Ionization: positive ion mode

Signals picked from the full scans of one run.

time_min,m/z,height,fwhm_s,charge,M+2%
17.17,565.503,4.6e1,4,-,-
17.17,560.472,4.3e1,7,-,-
17.17,734.701,4.1e1,4,-,-
17.17,561.471,3.8e1,9,-,-
17.17,275.154,2.2e1,7,-,-
17.17,490.388,1.6e1,8,-,-
17.18,265.953,7.4e1,9,-,-
17.18,672.584,5.5e1,13,-,-
17.18,526.489,5.3e1,7,-,-
17.18,600.496,4.6e1,12,-,-
17.18,551.496,4.4e1,11,-,-
17.18,587.483,3.7e1,4,-,-
17.18,569.548,3.6e1,4,-,-
17.18,556.540,3.4e1,8,-,-
17.18,585.480,3.0e1,3,-,-
17.18,691.104,2.2e1,6,-,-
17.18,468.411,1.7e1,8,-,-
17.18,508.898,1.4e1,3,-,-
17.18,768.695,1.3e1,5,-,-
17.19,265.958,7.9e1,7,-,-
17.19,593.536,6.4e1,16,-,-
17.19,591.515,6.0e1,6,-,-
17.19,628.521,5.7e1,8,-,-
17.19,611.579,4.7e1,4,-,-
17.19,535.454,4.4e1,3,-,-
17.19,669.560,3.3e1,7,-,-
17.19,756.677,2.9e1,6,-,-
17.19,401.920,2.7e1,10,-,-
17.19,304.966,2.6e1,4,-,-
17.19,482.438,2.5e1,6,-,-
17.19,555.536,2.3e1,5,-,-
17.20,617.519,5.5e1,11,-,-
17.20,443.295,5.2e1,5,-,-
17.20,547.457,3.2e1,14,-,-
17.20,523.467,2.8e1,4,-,-
17.20,393.284,1.8e1,8,-,-
17.20,186.149,1.6e1,5,-,-
17.20,530.801,1.4e1,4,-,-
17.21,630.542,7.4e1,8,-,-
17.21,621.569,7.0e1,27,-,-
17.21,690.630,6.0e1,13,-,-
17.21,534.472,5.2e1,3,-,-
17.21,617.539,5.2e1,5,-,-
17.21,553.501,4.6e1,5,-,-
17.21,546.466,4.3e1,16,-,-
17.21,613.468,4.2e1,5,-,-
17.21,712.621,3.5e1,9,-,-
17.21,469.901,3.1e1,15,-,-
17.21,229.137,2.9e1,3,-,-
17.21,102.097,2.2e1,7,-,-
17.21,713.608,1.5e1,3,-,-
17.21,454.411,1.3e1,4,-,-
17.22,540.506,6.7e1,12,-,-
17.22,708.642,4.1e1,6,-,-
17.22,682.582,3.8e1,4,-,-
17.22,559.461,2.8e1,3,-,-
17.22,537.869,2.7e1,13,-,-
17.22,605.860,1.7e1,4,-,-
17.23,567.524,4.7e1,6,-,-
17.23,639.620,3.8e1,7,-,-
17.23,555.524,3.6e1,7,-,-
17.23,691.645,3.4e1,6,-,-
17.23,671.565,3.2e1,4,-,-
17.23,715.634,1.8e1,4,-,-
17.23,562.493,6.5e1,13,-,-
17.23,574.486,6.0e1,25,-,-
17.23,536.481,5.7e1,4,-,-
17.23,643.540,5.3e1,4,-,-
17.23,651.606,4.9e1,5,-,-
17.23,712.604,3.2e1,7,-,-
17.23,683.559,3.1e1,6,-,-
17.23,634.825,2.6e1,6,-,-
17.23,493.421,2.1e1,2,-,-
17.24,577.505,5.6e1,9,-,-
17.24,413.246,5.5e1,7,-,-
17.24,684.588,4.1e1,5,-,-
17.24,508.454,3.3e1,7,-,-
17.24,480.408,2.4e1,5,-,-
17.24,530.441,1.6e1,3,-,-
17.24,723.675,1.5e1,5,-,-
17.24,444.302,1.4e1,4,-,-
17.25,663.596,5.4e1,6,-,-
17.25,631.538,5.3e1,2,-,-
17.25,129.989,3.8e1,24,-,-
17.25,599.461,3.7e1,3,-,-
17.25,744.670,3.6e1,6,-,-
17.25,572.462,3.6e1,6,-,-
17.25,731.628,3.1e1,7,-,-
17.25,304.961,2.6e1,7,-,-
17.25,733.657,2.6e1,5,-,-
17.25,401.913,2.5e1,5,-,-
17.26,692.622,6.6e1,6,-,-
17.26,492.420,2.4e1,5,-,-
17.26,543.426,2.2e1,6,-,-
17.27,563.491,4.7e1,20,-,-
17.27,728.650,2.9e1,5,-,-
17.27,729.635,2.1e1,7,-,-
17.27,752.641,1.9e1,2,-,-
17.28,628.524,5.8e1,7,-,-
17.28,615.515,4.6e1,8,-,-
17.28,532.442,3.3e1,2,-,-
17.28,566.851,2.8e1,5,-,-
17.28,498.869,2.5e1,7,-,-
17.28,674.593,7.1e1,10,-,-
17.28,144.985,6.1e1,23,-,-
17.28,649.586,5.6e1,5,-,-
17.28,584.569,3.2e1,11,-,-
17.28,771.565,2.5e1,3,-,-
17.28,455.277,2.0e1,4,-,-
17.28,508.906,1.5e1,6,-,-
17.28,470.443,1.4e1,5,-,-
17.29,562.495,6.8e1,6,-,-
17.29,704.639,5.5e1,6,-,-
17.29,561.461,4.7e1,8,-,-
17.29,714.631,4.7e1,5,-,-
17.29,229.133,3.2e1,6,-,-
17.29,509.455,2.8e1,3,-,-
17.29,484.453,2.7e1,7,-,-
17.29,558.470,2.6e1,9,-,-
17.30,678.625,7.3e1,10,-,-
17.30,658.572,6.7e1,11,-,-
17.30,362.909,5.5e1,11,-,-
17.30,591.512,4.9e1,5,-,-
17.30,526.497,4.4e1,6,-,-
17.30,573.478,3.3e1,5,-,-
17.30,766.656,2.6e1,5,-,-
17.30,504.402,2.5e1,8,-,-
17.30,575.361,2.5e1,10,-,-
17.30,861.585,1.3e1,3,-,-
17.31,607.554,7.0e1,8,-,-
17.31,560.485,4.5e1,4,-,-
17.31,575.482,4.3e1,7,-,-
17.31,641.524,3.8e1,7,-,-
17.31,186.145,2.1e1,5,-,-
17.32,690.610,7.1e1,8,-,-
17.32,548.477,6.3e1,23,-,-
17.32,587.483,4.6e1,14,-,-
17.32,520.459,4.1e1,6,-,-
17.32,679.639,3.9e1,3,-,-
17.32,711.578,2.0e1,4,-,-
17.33,676.618,7.8e1,5,-,-
17.33,574.495,5.0e1,10,-,-
17.33,601.493,4.7e1,4,-,-
17.33,442.282,4.6e1,3,-,-
17.33,656.567,3.9e1,3,-,-
17.33,684.584,3.9e1,8,-,-
17.33,464.369,1.8e1,4,-,-
17.33,569.828,1.5e1,5,-,-
17.33,526.381,1.5e1,4,-,-
17.34,666.631,6.5e1,8,-,-
17.34,430.886,4.7e1,3,-,-
17.34,182.189,2.9e1,6,-,-
17.34,719.662,2.8e1,3,-,-
17.34,725.657,1.8e1,4,-,-
17.34,688.613,7.1e1,15,-,-
17.34,607.540,6.8e1,5,-,-
17.34,633.557,6.7e1,30,-,-
17.34,553.501,5.4e1,4,-,-
17.34,567.531,4.8e1,5,-,-
17.34,700.618,4.7e1,9,-,-
17.34,629.516,4.6e1,3,-,-
17.34,583.558,4.2e1,4,-,-
17.34,823.459,3.9e1,3,-,-
17.34,597.466,2.7e1,4,-,-
17.34,762.704,2.2e1,2,-,-
17.34,495.421,1.6e1,4,-,-
17.35,562.487,6.6e1,6,-,-
17.35,686.601,4.7e1,4,-,-
17.35,615.508,4.7e1,5,-,-
17.35,399.287,3.4e1,7,-,-
17.35,496.449,3.4e1,7,-,-
17.35,525.480,3.3e1,6,-,-
17.35,720.702,2.2e1,3,-,-
17.35,304.288,1.8e1,7,-,-
17.35,391.274,1.7e1,4,-,-
17.36,619.542,6.8e1,8,-,-
17.36,554.521,6.6e1,17,-,-
17.36,534.461,4.5e1,9,-,-
17.36,455.286,3.7e1,7,-,-
17.36,494.426,3.6e1,5,-,-
17.36,509.452,2.6e1,9,-,-
17.37,656.561,5.3e1,9,-,-
17.37,663.604,4.6e1,5,-,-
17.37,506.428,3.1e1,8,-,-
17.37,675.492,2.9e1,6,-,-
17.37,530.805,2.2e1,4,-,-
17.38,680.614,6.4e1,5,-,-
17.38,591.522,5.8e1,15,-,-
17.38,433.302,2.4e1,9,-,-
17.38,533.441,2.4e1,4,-,-
17.38,893.403,1.9e1,6,-,-
17.39,609.553,6.7e1,4,-,-
17.39,631.543,6.0e1,17,-,-
17.39,589.492,5.4e1,16,-,-
17.39,649.598,5.0e1,3,-,-
17.39,732.657,4.1e1,5,-,-
17.39,469.893,3.6e1,8,-,-
17.39,605.846,2.1e1,5,-,-
17.39,676.611,7.1e1,8,-,-
17.39,623.579,6.7e1,9,-,-
17.39,550.488,6.5e1,3,-,-
17.39,565.505,5.1e1,13,-,-
17.39,229.133,4.0e1,3,-,-
17.39,546.452,3.6e1,5,-,-
17.39,572.463,3.6e1,5,-,-
17.39,542.525,3.4e1,16,-,-
17.39,523.451,3.0e1,4,-,-
17.39,754.644,2.2e1,4,-,-
17.40,576.505,7.7e1,16,-,-
17.40,551.495,4.8e1,5,-,-
17.40,413.243,3.5e1,4,-,-
17.40,487.333,3.2e1,5,-,-
17.40,521.452,2.6e1,6,-,-
17.40,507.427,1.7e1,5,-,-
17.41,644.549,7.2e1,6,-,-
17.41,619.533,6.0e1,4,-,-
17.41,158.967,5.8e1,4,-,-
17.41,643.542,3.9e1,9,-,-
17.41,558.463,3.3e1,7,-,-
17.41,443.299,3.2e1,4,-,-
17.41,518.424,2.8e1,6,-,-
17.41,699.489,1.9e1,4,-,-
17.41,468.411,1.5e1,5,-,-
17.42,588.498,6.7e1,11,-,-
17.42,556.530,3.4e1,4,-,-
17.42,215.119,2.7e1,4,-,-
17.42,758.675,2.2e1,5,-,-
17.43,609.567,7.2e1,6,-,-
17.43,492.421,3.1e1,13,-,-
17.43,724.606,2.5e1,11,-,-
17.43,533.453,2.3e1,4,-,-
17.43,893.415,2.2e1,4,-,-
17.44,933.411,6.7e1,5,-,-
17.44,787.369,5.5e1,4,-,-
17.44,665.615,3.8e1,5,-,-
17.45,725.348,7.1e1,4,-,-
17.45,748.385,5.9e1,3,-,-
17.45,1221.634,5.1e1,5,1,-
17.45,696.608,5.0e1,7,-,-
17.45,686.614,4.2e1,5,-,-
17.45,677.617,3.5e1,4,-,-
17.45,495.432,1.6e1,9,-,-
17.45,666.625,5.9e1,4,-,-
17.45,702.612,5.3e1,4,-,-
17.45,617.516,5.2e1,5,-,-
17.45,839.383,4.8e1,4,-,-
17.45,759.322,3.5e1,4,-,-
17.45,146.986,2.7e1,8,-,-
17.45,731.666,2.4e1,6,-,-
17.46,550.486,7.2e1,4,-,-
17.46,575.487,4.5e1,6,-,-
17.46,597.557,4.1e1,10,-,-
17.47,536.472,5.8e1,7,-,-
17.47,651.597,5.3e1,5,-,-
17.47,959.503,5.2e1,4,1,-
17.47,534.464,5.0e1,12,-,-
17.47,546.449,4.2e1,4,-,-
17.47,708.649,4.1e1,6,-,-
17.47,572.475,4.1e1,12,-,-
17.47,102.097,2.0e1,4,-,-
17.47,514.511,1.9e1,4,-,-
17.48,678.616,7.1e1,4,-,-
17.48,562.494,6.9e1,4,-,-
17.48,647.569,4.7e1,9,-,-
17.48,659.570,4.6e1,8,-,-
17.48,508.451,4.1e1,4,-,-
17.48,689.616,3.9e1,4,-,-
17.48,671.574,2.9e1,9,-,-
17.48,707.665,2.1e1,4,-,-
17.49,554.516,6.9e1,10,-,-
17.49,579.520,6.3e1,14,-,-
17.49,635.567,5.3e1,4,-,-
17.49,273.160,4.6e1,8,-,-
17.49,512.486,4.3e1,3,-,-
17.49,549.484,4.1e1,5,-,-
17.50,595.546,6.2e1,7,-,-
17.50,441.270,5.8e1,22,-,-
17.50,734.688,4.2e1,6,-,-
17.50,586.487,4.1e1,8,-,-
17.50,537.483,3.7e1,7,-,-
17.50,129.990,3.6e1,3,-,-
17.50,535.466,3.5e1,5,-,-
17.50,652.602,7.7e1,5,-,-
17.50,607.544,7.3e1,22,-,-
17.50,672.579,6.1e1,9,-,-
17.50,182.192,3.1e1,4,-,-
17.50,484.445,3.0e1,4,-,-
17.50,528.514,2.6e1,2,-,-
17.50,521.429,2.4e1,5,-,-
17.51,658.570,6.9e1,15,-,-
17.51,524.477,5.1e1,7,-,-
17.51,430.888,5.0e1,6,-,-
17.51,510.461,4.3e1,9,-,-
17.51,716.640,4.3e1,4,-,-
17.51,961.506,4.0e1,9,-,-
17.51,570.548,3.8e1,5,-,-
17.51,655.547,3.7e1,6,-,-
17.51,419.301,2.7e1,4,-,-
17.51,533.440,2.6e1,4,-,-
17.51,518.427,2.4e1,5,-,-
17.51,464.386,2.3e1,6,-,-
17.51,102.094,1.9e1,6,-,-
17.52,692.625,7.9e1,6,-,-
17.52,647.582,5.7e1,12,-,-
17.52,644.550,5.7e1,4,-,-
17.52,581.535,5.5e1,13,-,-
17.52,563.488,4.9e1,14,-,-
17.52,588.502,4.8e1,6,-,-
17.52,508.444,4.7e1,3,1,-
17.52,629.524,4.3e1,10,-,-
17.52,597.572,4.0e1,4,-,-
17.52,657.548,3.6e1,5,-,-
17.52,729.600,2.7e1,5,-,-
17.52,570.442,2.2e1,5,-,-
17.52,758.659,1.9e1,4,-,-
17.53,674.592,7.2e1,6,1,-
17.53,550.493,7.1e1,10,-,-
17.53,649.583,6.0e1,6,-,-
17.53,522.464,6.0e1,36,-,-
17.53,702.625,5.6e1,4,-,-
17.53,635.581,5.1e1,5,-,-
17.53,637.591,5.1e1,6,-,-
17.53,589.498,4.4e1,4,-,-
17.53,615.507,4.3e1,7,-,-
17.53,496.447,4.2e1,10,-,-
17.53,527.487,2.3e1,6,-,-
17.53,738.639,2.3e1,6,-,-
17.54,678.631,6.8e1,3,-,-
17.54,553.505,4.4e1,8,-,-
17.54,625.613,3.8e1,4,-,-
17.54,469.894,3.2e1,2,-,-
17.54,468.416,1.9e1,6,-,-
17.54,490.403,1.6e1,6,-,-
17.55,593.539,5.7e1,4,-,-
17.55,577.509,4.7e1,3,-,-
17.55,645.563,4.5e1,10,-,-
17.55,532.453,3.0e1,6,-,-
17.55,720.687,2.7e1,6,-,-
17.55,525.479,2.7e1,5,-,-
17.55,500.484,2.2e1,9,-,-
17.55,504.411,1.9e1,10,-,-
17.56,512.479,3.7e1,8,-,-
17.56,102.133,3.6e1,8,-,-
17.56,670.562,3.3e1,6,-,-
17.56,614.516,4.9e1,5,-,-
17.56,661.593,4.1e1,10,-,-
17.56,229.133,3.6e1,8,-,-
17.56,599.478,3.5e1,6,-,-
17.56,559.453,3.4e1,5,-,-
17.56,523.457,3.2e1,11,-,-
17.57,664.615,6.6e1,9,-,-
17.57,688.611,6.6e1,7,-,-
17.57,619.543,6.3e1,10,-,-
17.57,603.507,5.6e1,14,-,-
17.57,560.467,4.2e1,6,-,-
17.57,558.455,3.4e1,6,-,-
17.57,673.583,3.3e1,5,-,-
17.57,521.434,2.4e1,4,-,-
17.57,471.301,2.0e1,6,-,-
17.57,457.299,1.8e1,6,-,-
17.58,674.599,7.5e1,4,-,-
17.58,565.501,5.0e1,5,-,-
17.58,186.148,3.9e1,4,-,-
17.58,304.965,2.9e1,8,-,-
17.58,853.381,1.7e1,8,-,-
17.59,640.545,5.2e1,6,-,-
17.59,702.616,5.1e1,8,-,-
17.59,686.596,4.8e1,5,-,-
17.59,714.626,3.9e1,3,-,-
17.59,518.435,2.3e1,4,-,-
17.59,485.333,1.3e1,3,-,-
17.60,182.188,3.6e1,7,-,-
17.60,781.124,1.6e1,3,-,-
17.61,1021.543,4.4e1,5,-,-
17.61,102.130,4.2e1,5,-,-
17.61,643.543,3.5e1,5,-,-
17.61,547.458,3.1e1,10,-,-
17.61,639.618,2.6e1,7,-,-
17.61,691.628,2.4e1,5,-,-
17.61,145.988,2.3e1,3,-,-
17.61,427.270,2.1e1,4,-,-
17.61,600.500,4.7e1,8,-,-
17.61,588.495,4.5e1,4,-,-
17.61,413.241,3.9e1,9,-,-
17.61,326.864,2.9e1,7,-,-
17.62,469.891,7.0e1,5,-,-
17.62,186.143,3.6e1,4,-,-
17.62,197.972,2.1e1,7,-,-
17.62,903.669,1.8e1,7,-,-
17.63,564.499,6.7e1,5,-,-
17.63,526.500,3.6e1,5,-,-
17.63,555.524,3.5e1,10,-,-
17.63,655.538,3.1e1,8,-,-
17.63,737.683,2.1e1,6,-,-
17.63,567.846,1.9e1,3,-,-
17.64,650.586,7.1e1,2,-,-
17.64,649.600,5.1e1,4,-,-
17.64,530.803,2.9e1,9,-,-
17.65,662.584,7.1e1,4,-,-
17.65,614.528,3.6e1,6,-,-
